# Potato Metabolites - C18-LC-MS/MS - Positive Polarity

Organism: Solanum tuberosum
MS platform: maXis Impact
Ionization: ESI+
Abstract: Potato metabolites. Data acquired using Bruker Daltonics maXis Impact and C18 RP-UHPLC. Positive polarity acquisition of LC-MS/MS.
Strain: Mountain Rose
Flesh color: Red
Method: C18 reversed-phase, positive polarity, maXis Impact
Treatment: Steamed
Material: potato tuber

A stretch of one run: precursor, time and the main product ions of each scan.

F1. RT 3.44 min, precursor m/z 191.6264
110.0715[1.00];93.0457[0.16];156.0776[0.13];86.0979[0.09];83.0592[0.09];111.0748[0.07];95.0596[0.06];178.1342[0.05];148.0725[0.04];165.0232[0.03];93.0674[0.03];51.0620[0.03];138.0696[0.03];98.9763[0.03]

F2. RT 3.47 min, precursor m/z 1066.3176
308.0901[1.00];121.0279[0.73];267.0865[0.33];179.0471[0.29];289.0709[0.26];283.0828[0.26];309.0885[0.20];454.1465[0.19];1066.3217[0.17];290.0768[0.16];315.0642[0.13];444.1025[0.12];249.0749[0.12];310.0897[0.10]

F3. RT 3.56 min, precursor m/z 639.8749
639.8739[1.00];136.0612[0.65];110.0714[0.57];631.3570[0.26];540.8062[0.23];336.2003[0.23];137.0648[0.21];152.0570[0.20];595.8466[0.18];155.0922[0.18];351.2343[0.18];532.7877[0.15];604.3512[0.15];541.3095[0.14]

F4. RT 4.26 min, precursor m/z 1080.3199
163.0393[1.00];355.1017[0.33];164.0417[0.11];377.0825[0.05];356.1048[0.05];747.1409[0.03];374.0745[0.03]

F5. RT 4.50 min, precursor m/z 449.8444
243.0654[1.00];271.0605[0.48];215.0706[0.31];149.0231[0.18];129.0997[0.13];244.0703[0.13];120.0811[0.11];187.1431[0.07];121.0288[0.06];203.0670[0.05];289.0679[0.05];272.0642[0.04];227.1062[0.04];102.0569[0.04]

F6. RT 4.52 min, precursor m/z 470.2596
222.1123[1.00];243.0655[0.69];147.0437[0.60];163.0396[0.42];271.0594[0.32];215.0709[0.25];293.1858[0.18];310.2126[0.16];244.0670[0.14];165.0533[0.11];123.0426[0.11];234.1133[0.11];130.0493[0.10];223.1149[0.09]

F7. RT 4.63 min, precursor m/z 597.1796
121.0278[1.00];289.0725[0.76];147.0420[0.63];271.0579[0.43];293.0995[0.28];129.1007[0.27];120.0779[0.24];86.0950[0.19];147.0736[0.18];187.0405[0.18];185.0889[0.17];129.0633[0.17];290.0707[0.16];475.2172[0.16]

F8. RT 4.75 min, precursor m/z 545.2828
159.0922[1.00];175.1196[0.88];129.1017[0.84];215.1030[0.66];328.1160[0.57];298.1540[0.47];170.0614[0.46];187.1076[0.44];245.0779[0.40];213.0878[0.32];147.0459[0.31];427.1828[0.30];346.1267[0.28];185.0534[0.26]

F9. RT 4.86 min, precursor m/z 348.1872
123.0438[1.00];222.1134[0.73];293.1865[0.20];165.0550[0.17];223.1158[0.11];124.0474[0.09];112.1122[0.08];137.0594[0.04];129.1373[0.04];167.1112[0.03];100.0766[0.03];166.0588[0.03];294.1891[0.03];224.1177[0.02]

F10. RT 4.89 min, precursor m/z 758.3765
227.1039[1.00];758.3768[0.82];199.1075[0.61];183.1491[0.54];340.1877[0.52];701.8386[0.46];556.3215[0.41];326.1736[0.40];136.0789[0.37];211.1434[0.37];271.0596[0.29];287.0524[0.24];702.3321[0.22];129.1021[0.21]

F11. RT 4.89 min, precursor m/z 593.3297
271.0607[1.00];136.0754[0.82];129.1022[0.59];200.1047[0.53];271.1773[0.30];235.1424[0.25];427.2311[0.22];590.2988[0.22];129.0646[0.19];147.0429[0.18];155.0842[0.17];295.1648[0.16];345.1820[0.16];169.1327[0.16]

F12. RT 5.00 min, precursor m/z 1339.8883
271.0583[1.00];887.2516[0.67];725.2003[0.48];433.1087[0.38];888.2537[0.34];272.0612[0.22];726.2026[0.18];889.2592[0.11];434.1132[0.09];727.2054[0.07];273.0643[0.03];890.2590[0.02];435.1150[0.02]

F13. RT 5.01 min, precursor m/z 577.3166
129.1010[1.00];570.3174[0.58];185.1628[0.42];130.0479[0.36];187.1059[0.30];147.0747[0.29];326.1676[0.23];358.1678[0.20];183.1472[0.20];276.1678[0.19];207.1104[0.16];215.1004[0.16];571.3207[0.15];84.0805[0.15]

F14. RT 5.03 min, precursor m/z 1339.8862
271.0579[1.00];887.2515[0.58];725.1977[0.48];433.1077[0.40];888.2523[0.31];272.0604[0.19];726.2042[0.18];889.2564[0.11];293.0986[0.10];147.0424[0.09];434.1107[0.08];727.2045[0.07];273.0628[0.04];890.2610[0.02]

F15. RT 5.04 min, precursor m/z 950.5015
301.0686[1.00];271.0576[0.57];755.2168[0.26];950.4963[0.23];917.2670[0.20];302.0717[0.16];470.2212[0.16];177.0538[0.16];463.1205[0.15];272.0608[0.12];433.1105[0.12];583.3057[0.10];785.2244[0.10];918.2681[0.09]

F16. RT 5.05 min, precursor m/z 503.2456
209.1517[1.00];136.0755[0.54];191.1418[0.54];137.0956[0.47];271.0618[0.45];165.1267[0.43];133.1001[0.41];201.1257[0.36];120.0788[0.33];129.1022[0.31];358.1666[0.22];177.0557[0.21];147.0435[0.21];183.1477[0.20]

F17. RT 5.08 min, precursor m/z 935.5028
271.0625[1.00];293.1007[0.81];935.4999[0.73];147.0437[0.68];286.1420[0.51];319.0817[0.41];289.0703[0.38];268.1294[0.37];440.2153[0.37];357.1767[0.36];301.0729[0.34];553.2968[0.30];433.1105[0.29];458.2227[0.28]

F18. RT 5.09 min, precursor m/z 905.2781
289.0733[1.00];147.0456[0.68];293.1045[0.53];271.0624[0.43];121.0293[0.36];290.0760[0.14];294.1068[0.10];433.1160[0.09];148.0486[0.06];725.2116[0.06];313.0724[0.06];272.0653[0.06];213.0931[0.05];887.2659[0.03]

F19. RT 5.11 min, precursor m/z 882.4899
882.4896[1.00];271.0622[0.45];213.1613[0.17];229.1563[0.13];326.2462[0.11];293.1007[0.09];441.3072[0.08];289.0732[0.08];725.2110[0.07];433.1168[0.07];872.4926[0.07];872.9935[0.06];147.0446[0.06];866.4965[0.06]

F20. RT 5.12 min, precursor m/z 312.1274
145.0307[1.00];177.0567[0.97];117.0348[0.34];149.0607[0.24];134.0405[0.08];178.0611[0.08];146.0329[0.07];89.0384[0.06];150.0644[0.04];135.0419[0.03];118.0373[0.03];121.0693[0.02];92.0663[0.02];144.0482[0.02]

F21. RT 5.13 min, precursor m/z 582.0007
129.1038[1.00];570.3316[0.64];185.1676[0.44];201.1262[0.35];147.0782[0.29];326.1759[0.28];130.0514[0.28];276.1740[0.24];358.1773[0.22];207.1156[0.21];571.3340[0.20];120.0820[0.18];491.2670[0.18];229.1214[0.18]

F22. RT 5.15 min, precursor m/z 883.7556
271.0627[1.00];289.0742[0.27];872.9915[0.25];147.0448[0.23];872.4924[0.21];293.1034[0.20];725.2107[0.20];873.4946[0.15];433.1164[0.14];129.1025[0.14];121.0297[0.13];275.0934[0.11];272.0653[0.07];290.0757[0.06]

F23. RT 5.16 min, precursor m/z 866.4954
866.4965[1.00]

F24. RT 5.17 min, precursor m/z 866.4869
866.4854[1.00];147.0448[0.01];271.0580[0.01];864.4757[0.01];129.1031[0.01];863.4826[0.01];415.0952[0.01];412.0918[0.01];864.2584[0.01];863.9844[0.01];200.1391[0.01];863.7893[0.01]

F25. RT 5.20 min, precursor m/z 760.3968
201.1234[1.00];446.7336[0.96];136.0745[0.81];447.2340[0.48];346.7091[0.39];229.1186[0.33];183.1111[0.31];489.2763[0.30];147.0433[0.27];503.2755[0.27];110.0701[0.22];503.7748[0.21];757.4203[0.20];169.1324[0.20]

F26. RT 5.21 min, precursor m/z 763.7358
136.0759[1.00];446.7324[0.82];447.2352[0.76];201.1244[0.46];129.1019[0.43];489.2757[0.39];760.4099[0.34];271.0570[0.32];503.7714[0.32];559.8203[0.28];763.7294[0.24];287.0569[0.21];610.3297[0.21];470.2722[0.20]

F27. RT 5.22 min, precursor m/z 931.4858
931.4839[1.00];616.3250[0.31];212.1017[0.17];617.3257[0.15];822.4179[0.14];219.1333[0.13];299.1313[0.13];217.1320[0.13];271.0597[0.13];281.1213[0.12];245.1263[0.11];346.1736[0.11];398.1998[0.10];821.9243[0.10]

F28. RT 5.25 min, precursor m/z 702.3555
326.1684[1.00];230.0746[0.92];183.1477[0.59];587.8213[0.55];147.0749[0.48];129.1005[0.43];327.1274[0.41];588.3215[0.36];185.0534[0.27];202.0785[0.22];502.2937[0.21];213.0488[0.21];538.2080[0.21];327.1699[0.20]

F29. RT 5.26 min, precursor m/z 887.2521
271.0578[1.00];147.0422[0.17];272.0605[0.17];725.1985[0.15];433.1069[0.13];293.0978[0.11];885.4643[0.10];887.2549[0.10];884.4889[0.07];726.2008[0.06];541.1096[0.05];585.2903[0.04];371.1547[0.03];434.1106[0.03]

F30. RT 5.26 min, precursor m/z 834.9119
201.1200[1.00];173.1268[0.75];120.0799[0.71];276.1337[0.53];271.0581[0.46];129.0987[0.44];547.2789[0.41];435.1614[0.34];186.0840[0.32];348.1826[0.32];763.3708[0.31];763.8621[0.30];283.1400[0.28];277.1133[0.28]

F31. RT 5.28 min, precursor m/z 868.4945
868.4934[1.00];866.4784[0.30];864.9454[0.06];864.4397[0.04];865.4492[0.02];271.0565[0.02];129.1005[0.02];865.9449[0.02];147.0414[0.02];201.1233[0.01];283.0642[0.01];246.1039[0.01];313.1821[0.01];293.0964[0.01]

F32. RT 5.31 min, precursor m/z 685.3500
278.1120[1.00];136.0750[0.35];391.1941[0.33];250.1167[0.15];233.0907[0.14];261.0839[0.12];279.1138[0.12];392.1976[0.10];346.1758[0.08];200.1013[0.07];199.1794[0.07];200.1400[0.06];228.1329[0.06];504.2769[0.06]

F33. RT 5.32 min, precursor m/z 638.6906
293.1832[1.00];222.1109[0.99];474.2560[0.86];456.2460[0.81];457.2438[0.43];475.2587[0.28];294.1853[0.21];129.1008[0.20];236.1272[0.16];223.1138[0.15];147.0405[0.15];185.1278[0.12];147.0749[0.11];130.0491[0.09]

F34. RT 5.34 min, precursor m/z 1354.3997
293.0998[1.00];147.0445[0.72];271.0579[0.71];433.1120[0.27];559.1219[0.22];294.1031[0.18];541.1091[0.18];908.2609[0.14];275.0913[0.13];595.1637[0.13];272.0642[0.12];513.1193[0.12];703.1582[0.12];455.1494[0.11]

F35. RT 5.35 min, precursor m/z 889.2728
147.0438[1.00];293.1009[0.71];271.0592[0.29];273.0740[0.10];294.1044[0.10];148.0467[0.10];275.0898[0.09];213.0907[0.07];433.1098[0.07];272.0624[0.06];257.0800[0.06];139.0380[0.05];111.0432[0.05];231.0998[0.04]

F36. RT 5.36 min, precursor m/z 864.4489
213.1587[1.00];701.8296[0.65];227.1010[0.53];702.3317[0.52];185.1639[0.50];758.3713[0.29];326.1687[0.28];864.4496[0.25];326.2413[0.20];758.8726[0.19];556.3156[0.18];199.1072[0.17];702.8334[0.17];385.2528[0.15]

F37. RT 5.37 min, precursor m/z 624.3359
622.0262[1.00];253.1171[0.20];166.0855[0.18];540.0029[0.15];120.0798[0.11];326.1698[0.10];185.1641[0.09];129.1011[0.08];570.3209[0.08];187.1065[0.06];207.1126[0.06];477.9874[0.05];183.1472[0.05];448.2448[0.05]

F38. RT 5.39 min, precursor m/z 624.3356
622.0247[1.00];540.0032[0.11];477.9847[0.07];558.0115[0.05];393.9687[0.04];475.9871[0.04];455.9839[0.03];166.0853[0.03];185.1633[0.03];253.1155[0.03];415.9661[0.03];120.0794[0.03];331.9497[0.03];129.1013[0.02]

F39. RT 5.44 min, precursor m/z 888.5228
271.0578[1.00];888.5203[0.59];870.5112[0.57];886.5063[0.41];871.5162[0.26];398.3373[0.24];272.0604[0.18];380.3276[0.17];433.1072[0.15];725.1982[0.14];416.3471[0.12];129.0536[0.11];126.1266[0.11];872.5141[0.10]

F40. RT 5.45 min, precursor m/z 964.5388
964.5361[1.00];271.0578[0.45];185.1269[0.42];298.2105[0.40];147.0407[0.38];249.0961[0.34];293.0988[0.34];502.2950[0.33];177.0514[0.29];736.3859[0.29];129.0989[0.26];189.1029[0.22];755.4409[0.22];230.1211[0.22]

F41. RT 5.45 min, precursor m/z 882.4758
882.4727[1.00];879.4474[0.96];878.4440[0.74];880.4505[0.46];271.0575[0.39];129.1015[0.08];263.1382[0.08];293.1031[0.06];213.1655[0.06];301.0639[0.06];725.2104[0.06];187.0707[0.05];411.2835[0.05];815.7249[0.05]

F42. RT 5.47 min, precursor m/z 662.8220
263.1379[1.00];173.1273[0.47];136.0758[0.14];201.1241[0.14];264.1404[0.13];230.0766[0.10];129.1021[0.09];240.1317[0.08];315.1678[0.08];504.2799[0.08];430.1915[0.07];359.1171[0.06];120.0782[0.06];86.0949[0.06]

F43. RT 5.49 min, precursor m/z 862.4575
862.4564[1.00];136.0708[0.01];147.0437[0.01]

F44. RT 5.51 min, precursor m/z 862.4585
862.4576[1.00];129.1031[0.02];86.0945[0.01];185.1685[0.01];120.0806[0.01];211.1437[0.01];177.0324[0.01];271.0553[0.01];860.2288[0.01];126.0505[0.01];101.0695[0.01];136.0729[0.01];812.1706[0.01];197.1278[0.01]

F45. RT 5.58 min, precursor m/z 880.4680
880.4688[1.00];877.4741[0.47];876.4661[0.31];878.4728[0.30];147.0425[0.10];877.9640[0.09];129.1013[0.08];183.1479[0.07];169.0655[0.06];234.1084[0.06];137.0773[0.06];133.0589[0.06];878.1431[0.06];477.2290[0.05]

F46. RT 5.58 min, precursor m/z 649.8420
129.1025[1.00];120.0798[0.66];136.0757[0.40];147.0752[0.39];130.0508[0.38];147.0422[0.33];201.1245[0.31];263.1428[0.28];294.1416[0.26];217.1343[0.25];245.1254[0.24];183.1485[0.23];172.0719[0.22];386.2056[0.21]

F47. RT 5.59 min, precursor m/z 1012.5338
1012.5299[1.00];556.3318[0.70];881.4350[0.54];782.3651[0.41];425.2402[0.32];882.4393[0.31];457.2039[0.25];326.1725[0.23];557.3360[0.22];667.3344[0.21];244.0937[0.20];343.1619[0.17];1008.8782[0.17];765.3436[0.16]

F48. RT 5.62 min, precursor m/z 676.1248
185.1652[1.00];227.1029[0.85];213.1598[0.69];199.1082[0.66];136.0757[0.48];326.1705[0.28];86.0967[0.20];201.1243[0.18];228.1068[0.15];186.1690[0.11];594.8152[0.10];214.1613[0.10];211.1432[0.09];604.2664[0.09]

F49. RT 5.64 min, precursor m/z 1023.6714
1020.0170[1.00];249.0969[0.67];221.1040[0.60];1020.5285[0.60];435.1600[0.58];129.1042[0.57];136.0766[0.54];159.0908[0.52];1019.5242[0.50];226.1558[0.39];1019.0452[0.39];147.0447[0.35];215.1362[0.34];1016.9415[0.34]

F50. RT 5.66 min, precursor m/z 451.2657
414.3352[1.00];415.3395[0.34];253.1953[0.20];271.2050[0.14];85.0283[0.08];129.0546[0.08];396.3257[0.08];157.0999[0.07];416.3436[0.07];397.3312[0.06];126.1278[0.04];147.1172[0.04];254.1982[0.04];121.1012[0.03]

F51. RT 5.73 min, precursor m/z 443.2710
398.3423[1.00];399.3448[0.27];400.3478[0.04];85.0285[0.03];129.0547[0.03]

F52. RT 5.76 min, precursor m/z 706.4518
706.4515[1.00];704.4374[0.01]

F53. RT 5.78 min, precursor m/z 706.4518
706.4517[1.00];704.4383[0.01];263.1415[0.01];227.1062[0.01];86.0956[0.01];560.3895[0.01]

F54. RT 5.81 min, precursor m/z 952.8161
852.5099[1.00];203.0856[0.68];853.5107[0.55];701.3261[0.53];147.0770[0.52];706.4498[0.50];175.0906[0.38];575.3560[0.38];294.1439[0.36];245.1303[0.35];721.4077[0.30];576.3574[0.30];408.1934[0.27];197.1293[0.27]

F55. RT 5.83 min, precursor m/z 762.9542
252.1351[1.00];270.1444[0.84];187.1443[0.53];173.1285[0.53];514.3243[0.49];245.1842[0.47];169.0972[0.45];215.1377[0.31];86.0962[0.28];365.2168[0.26];631.8610[0.20];515.3259[0.20];688.4042[0.20];412.2882[0.20]

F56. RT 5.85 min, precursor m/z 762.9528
173.1282[1.00];252.1353[0.90];187.1431[0.70];270.1440[0.61];383.2263[0.43];169.0960[0.42];245.1880[0.41];215.1395[0.39];514.3217[0.38];632.3578[0.32];412.2894[0.31];183.1486[0.30];201.1202[0.25];622.0303[0.24]

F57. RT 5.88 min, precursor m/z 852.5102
852.5101[1.00];850.4964[0.01]

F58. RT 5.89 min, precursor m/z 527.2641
120.0807[1.00];110.0715[0.40];173.1283[0.35];166.0862[0.33];217.1329[0.30];253.0936[0.20];338.1801[0.14];245.1291[0.14];368.1196[0.11];103.0535[0.09];121.0835[0.09];129.1015[0.09];422.2010[0.07];514.2443[0.07]

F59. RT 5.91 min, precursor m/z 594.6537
245.1286[1.00];217.1336[0.70];344.1958[0.69];129.1023[0.53];120.0801[0.51];218.1483[0.43];219.1498[0.29];247.1441[0.28];491.2639[0.24];86.0957[0.17];240.1340[0.17];214.1186[0.17];345.1979[0.16];201.1246[0.16]

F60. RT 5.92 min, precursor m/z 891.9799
891.9785[1.00];129.1019[0.45];218.1494[0.40];821.4839[0.25];344.1976[0.17];120.0796[0.16];271.0588[0.15];245.1299[0.15];478.3012[0.13];491.2613[0.13];329.1455[0.13];217.1331[0.12];331.2318[0.12];201.1225[0.10]

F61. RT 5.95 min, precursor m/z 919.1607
383.3304[1.00];919.1586[0.20];401.3406[0.20];384.3343[0.15];545.3812[0.14];255.2098[0.14];365.3180[0.11];163.0599[0.10];145.0490[0.10];183.1503[0.09];546.3880[0.08];253.1938[0.07];211.1477[0.07];213.1634[0.06]

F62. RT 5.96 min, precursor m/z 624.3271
622.0287[1.00];540.0053[0.14];173.1284[0.11];129.1022[0.10];217.1338[0.08];344.1964[0.08];245.1290[0.07];558.0162[0.06];477.9897[0.06];218.1487[0.05];120.0808[0.05];475.9915[0.05];201.1225[0.04];393.9712[0.04]

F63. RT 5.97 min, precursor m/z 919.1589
919.1595[1.00];383.3269[0.82];183.1503[0.63];129.1013[0.59];271.0595[0.46];213.1663[0.45];245.1317[0.40];218.1506[0.39];384.3344[0.38];917.4722[0.32];163.0601[0.31];253.1884[0.31];130.0486[0.30];721.1450[0.29]

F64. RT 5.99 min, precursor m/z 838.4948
838.4935[1.00];218.1562[0.01];129.1019[0.01];163.0686[0.01];109.0285[0.01];171.1136[0.01];299.1976[0.01];343.1655[0.01];245.1270[0.01];157.0948[0.01];794.1892[0.01];836.5310[0.01];201.0856[0.01];259.0902[0.01]

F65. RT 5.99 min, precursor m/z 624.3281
622.0283[1.00];540.0051[0.18];477.9895[0.06];173.1296[0.06];558.0132[0.05];245.1286[0.05];217.1328[0.04];393.9711[0.04];129.1014[0.04];541.0064[0.04];331.9537[0.03];475.9938[0.03];455.9864[0.03];415.9729[0.03]

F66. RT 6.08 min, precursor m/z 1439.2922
1439.2960[1.00];360.1921[0.15];1400.9218[0.12];245.1274[0.11];129.1021[0.10];1433.6156[0.10];1401.9336[0.10];116.0690[0.10];1433.2716[0.09];217.1331[0.09];1433.9531[0.08];447.2199[0.07];187.1437[0.07];1402.0175[0.07]

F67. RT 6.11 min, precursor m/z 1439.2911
1439.3029[1.00];1391.2544[0.20];245.1270[0.19];1382.9047[0.18];1401.6284[0.18];1402.0699[0.18];1401.2335[0.17];168.0718[0.16];185.0878[0.16];360.1888[0.15];120.0794[0.15];1433.9515[0.15];217.1330[0.14];1125.6632[0.14]

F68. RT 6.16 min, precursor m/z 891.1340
891.1327[1.00];129.1020[0.91];218.1492[0.70];245.1267[0.45];120.0805[0.44];344.1983[0.40];491.2600[0.29];201.1246[0.28];136.0742[0.27];271.0599[0.25];217.1330[0.22];331.2283[0.20];795.3698[0.20];822.4930[0.20]

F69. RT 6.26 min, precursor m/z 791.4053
245.1284[1.00];217.1344[0.70];166.0852[0.56];265.1539[0.48];120.0805[0.48];344.1969[0.38];136.0758[0.37];509.2738[0.36];129.1018[0.36];219.1484[0.19];355.1608[0.16];233.1644[0.15];244.1301[0.14];247.1420[0.13]

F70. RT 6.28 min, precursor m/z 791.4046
217.1345[1.00];245.1285[0.95];120.0796[0.71];166.0865[0.66];265.1549[0.60];136.0745[0.58];129.1007[0.57];344.1968[0.37];509.2723[0.35];504.2727[0.24];86.0975[0.23];130.1058[0.22];247.1334[0.19];266.1605[0.18]

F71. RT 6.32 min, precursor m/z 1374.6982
1374.6967[1.00];129.1078[0.16];147.0654[0.16];1365.7158[0.16];204.0898[0.15];325.1608[0.14];999.5908[0.14];598.3647[0.14];1319.7341[0.13];343.1578[0.13];1371.2533[0.13];230.1444[0.12];418.1465[0.12];914.2588[0.12]

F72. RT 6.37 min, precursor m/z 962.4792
325.1115[1.00];163.0592[0.83];145.0483[0.75];281.2478[0.65];279.2314[0.58];299.2561[0.54];127.0378[0.32];280.2293[0.27];263.2374[0.22];317.2654[0.20];136.0740[0.15];282.2472[0.15];241.0709[0.14];300.2565[0.14]

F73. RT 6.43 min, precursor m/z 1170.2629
673.3876[1.00];228.1345[0.67];999.5790[0.60];1168.5896[0.59];900.5082[0.57];674.3864[0.47];901.5129[0.45];772.4529[0.44];1112.6740[0.42];1000.5856[0.36];1168.2490[0.32];542.2587[0.31];260.1992[0.31];1139.5109[0.26]

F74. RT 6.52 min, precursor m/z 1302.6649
1302.6626[1.00];781.4114[0.65];668.3226[0.57];326.1680[0.55];928.4835[0.52];569.2505[0.40];650.3122[0.40];538.3130[0.38];1185.5776[0.36];551.2514[0.35];635.3470[0.34];782.4156[0.33];763.3896[0.33];518.2613[0.31]

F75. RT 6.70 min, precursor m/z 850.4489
120.0791[1.00];276.1338[0.69];229.1176[0.62];326.1698[0.61];641.3242[0.49];116.0691[0.46];258.1082[0.44];247.1308[0.38];185.1267[0.37];230.1178[0.37];405.1772[0.35];357.1752[0.35];375.1851[0.32];358.1408[0.31]

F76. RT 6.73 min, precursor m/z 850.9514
120.0796[1.00];357.1757[0.60];116.0724[0.54];157.1336[0.53];101.0729[0.47];229.1208[0.45];129.0994[0.43];247.1279[0.39];213.0891[0.37];97.0943[0.36];326.1720[0.36];117.0745[0.36];641.3240[0.34];284.2001[0.33]

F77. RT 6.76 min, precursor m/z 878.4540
878.4537[1.00];136.0748[0.20];171.0743[0.16];94.0638[0.14];230.0751[0.13];269.2600[0.12];147.0863[0.12];355.1882[0.11];462.2440[0.11];560.7878[0.11];655.9506[0.11];255.1400[0.10];452.2061[0.10];768.9092[0.10]

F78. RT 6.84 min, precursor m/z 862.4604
862.4567[1.00];116.0688[0.12];120.0818[0.09];129.1093[0.09];187.1452[0.09];356.2420[0.07];859.7999[0.07];136.0734[0.07];859.4460[0.07];765.4892[0.06];101.0684[0.06];125.0701[0.06];174.0922[0.06];117.0746[0.06]

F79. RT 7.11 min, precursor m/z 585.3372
216.1237[1.00];585.3370[0.25];123.1147[0.21];217.1298[0.20];371.2178[0.15];202.1078[0.15];159.0619[0.14];102.0906[0.12];350.2291[0.08];207.1159[0.07];167.0859[0.07];558.0145[0.07];409.1621[0.07];242.1373[0.06]

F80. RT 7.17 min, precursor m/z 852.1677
116.0722[1.00];185.0948[0.75];86.1034[0.70];237.1203[0.67];129.0972[0.64];141.0754[0.64];850.4772[0.63];124.1180[0.61];143.1167[0.61];344.1866[0.53];252.0655[0.51];502.2269[0.51];391.2035[0.47];653.3003[0.47]

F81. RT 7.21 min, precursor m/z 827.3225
425.1553[1.00];426.1586[0.40];229.1569[0.22];644.0044[0.22];120.0791[0.20];237.1253[0.17];461.6970[0.17];695.0352[0.15];468.7991[0.15];196.0717[0.14];126.0549[0.14];170.0676[0.14];617.4335[0.14];233.0870[0.14]

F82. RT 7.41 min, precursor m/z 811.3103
425.1359[1.00];426.1395[0.17];409.1606[0.11];427.1400[0.08];120.0801[0.08];163.0445[0.04];269.0673[0.04];425.9644[0.04];422.2873[0.04];665.7793[0.04];169.1327[0.04];395.0864[0.04];410.1616[0.04];428.1429[0.04]

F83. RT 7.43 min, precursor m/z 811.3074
425.1345[1.00];426.1385[0.41];409.1636[0.26];410.1636[0.21];177.0989[0.20];120.0833[0.19];121.0826[0.15];427.1381[0.14];144.0618[0.11];636.6511[0.11];159.0972[0.10];237.1197[0.09];374.0099[0.09];645.5318[0.09]

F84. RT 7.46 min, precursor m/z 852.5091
852.5081[1.00];120.0811[0.12];116.0685[0.11];850.4910[0.10];91.0565[0.08];121.0797[0.08];137.0796[0.08];117.0658[0.07];171.1080[0.07];825.8033[0.07];829.7736[0.07];136.0743[0.07];219.1110[0.07];714.3421[0.07]

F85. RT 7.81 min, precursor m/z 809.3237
423.1402[1.00];425.1498[0.53];424.1469[0.16];409.1708[0.10];116.0676[0.10];129.1009[0.09];124.1179[0.09];185.0398[0.07];644.0141[0.06];426.1573[0.06];699.3608[0.06];177.1063[0.06];319.1792[0.06];356.2079[0.06]

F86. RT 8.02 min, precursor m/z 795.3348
409.1595[1.00];410.1618[0.24];407.1443[0.13];411.1660[0.11];120.0840[0.09];120.0099[0.08];115.9669[0.08];129.1046[0.07];644.6177[0.07];398.0639[0.06];115.0480[0.06];326.1652[0.06];585.8181[0.06];658.2537[0.06]

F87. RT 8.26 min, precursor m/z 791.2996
407.1460[1.00];408.1509[0.24];409.1508[0.16];129.0980[0.09];119.0513[0.07];711.3959[0.07];237.1190[0.07];421.8013[0.07];478.3092[0.06];410.1727[0.06];745.0307[0.06];491.7920[0.06];628.3256[0.06];744.4031[0.06]

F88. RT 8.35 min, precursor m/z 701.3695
701.3710[1.00];539.3147[0.09];522.2551[0.07];208.1031[0.07];195.1068[0.06];177.0271[0.06];347.0969[0.06];448.6614[0.06];171.1038[0.06];484.3423[0.05];264.2441[0.05];421.1403[0.05];540.3167[0.05];217.2072[0.05]

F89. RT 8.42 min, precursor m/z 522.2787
184.0736[1.00];520.3394[0.19];104.1057[0.13];337.2702[0.08];502.3264[0.08];185.0781[0.08];86.0953[0.06];258.1109[0.05];105.1095[0.04];124.9992[0.04];503.3283[0.03];263.2394[0.02];461.2058[0.02];136.0781[0.02]

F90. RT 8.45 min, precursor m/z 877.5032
877.5009[1.00];542.3132[0.08];520.3386[0.08];104.1081[0.07];846.4146[0.05];859.0432[0.04];187.1655[0.04];365.1078[0.04];513.1036[0.04];629.2429[0.04];483.2514[0.04];731.0349[0.04];487.1159[0.04];561.5834[0.04]

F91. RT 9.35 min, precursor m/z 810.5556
291.2327[1.00];810.5555[0.55];133.0849[0.38];247.2068[0.36];177.1125[0.36];175.0972[0.30];147.0795[0.24];191.1040[0.21];163.1131[0.20];793.5361[0.19];209.1198[0.19];335.2517[0.18];165.0914[0.18];89.0598[0.18]
